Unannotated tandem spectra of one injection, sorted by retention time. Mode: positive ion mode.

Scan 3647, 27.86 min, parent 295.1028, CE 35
96.8804[352];114.8882[881];116.9821[23];126.9668[88];
132.9747[489];144.9982[542];160.8702[20];169.0258[127];
174.8848[193];204.8207[89];216.9865[79];223.0127[99];
240.9261[491];248.9852[49];259.0097[999];266.1857[21];
267.1837[31];277.1410[764]

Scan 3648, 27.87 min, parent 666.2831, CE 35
374.8467[702];403.1376[849];483.6613[999];504.1617[777];
513.1207[777];514.2755[924];564.4576[997];620.4025[999]

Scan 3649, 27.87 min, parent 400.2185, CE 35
132.9923[27];177.0015[22];195.1049[999]

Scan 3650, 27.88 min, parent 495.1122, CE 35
310.2645[23];377.2484[58];409.1405[33];451.1361[999]

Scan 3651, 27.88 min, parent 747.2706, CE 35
411.2764[824];428.1928[437];481.1819[544];499.4621[401];
505.9678[263];569.2234[999];582.4020[613];599.6358[297];
649.1334[471];685.3392[438]

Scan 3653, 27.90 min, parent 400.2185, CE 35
133.0071[28];195.0493[999];356.9196[20]

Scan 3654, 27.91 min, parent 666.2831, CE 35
228.8911[230];405.7975[207];417.8162[234];487.4573[274];
489.4636[251];514.1301[356];537.0384[318];538.9932[643];
547.9135[999];549.3270[189];568.2932[291];647.7425[230];
649.2524[298]

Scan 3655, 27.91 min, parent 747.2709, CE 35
236.1503[999];260.8253[520];389.9844[448];438.1364[555];
477.6913[591];482.3825[763];512.5419[446];566.1682[518];
632.2156[338];683.0814[376];699.2887[519];729.4687[692]

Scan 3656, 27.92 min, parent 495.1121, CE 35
310.2046[46];376.8959[64];409.2097[34];451.2176[999]

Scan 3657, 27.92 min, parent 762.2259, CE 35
252.0512[38];255.0327[38];297.1346[51];318.0127[139];
361.2717[38];378.1119[512];379.1417[122];389.1122[60];
406.9287[124];408.1007[999];409.4274[35];480.1263[125];
482.9644[29];509.9177[90];525.7682[29];540.2069[899];
588.0744[35];603.1894[56];625.9704[35];629.7900[154];
630.4578[102];700.0801[45]

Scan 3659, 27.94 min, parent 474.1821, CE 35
180.0911[34];230.9565[54];249.0872[27];276.8563[30];
331.2126[80];393.0361[300];410.8997[999];430.3234[21];
456.3178[147]

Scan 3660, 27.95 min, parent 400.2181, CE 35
133.0693[36];195.0428[999]

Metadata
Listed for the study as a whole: Petroselinum crispum, blank sample
Acquired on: LTQ-FT (Thermo Fisher Scientific)
This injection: cultivar: Paramount; treatment: cultivation shelf grown, 34S labeled; organism: Petroselinum crispum
Title: LC-MS analysis of parsley
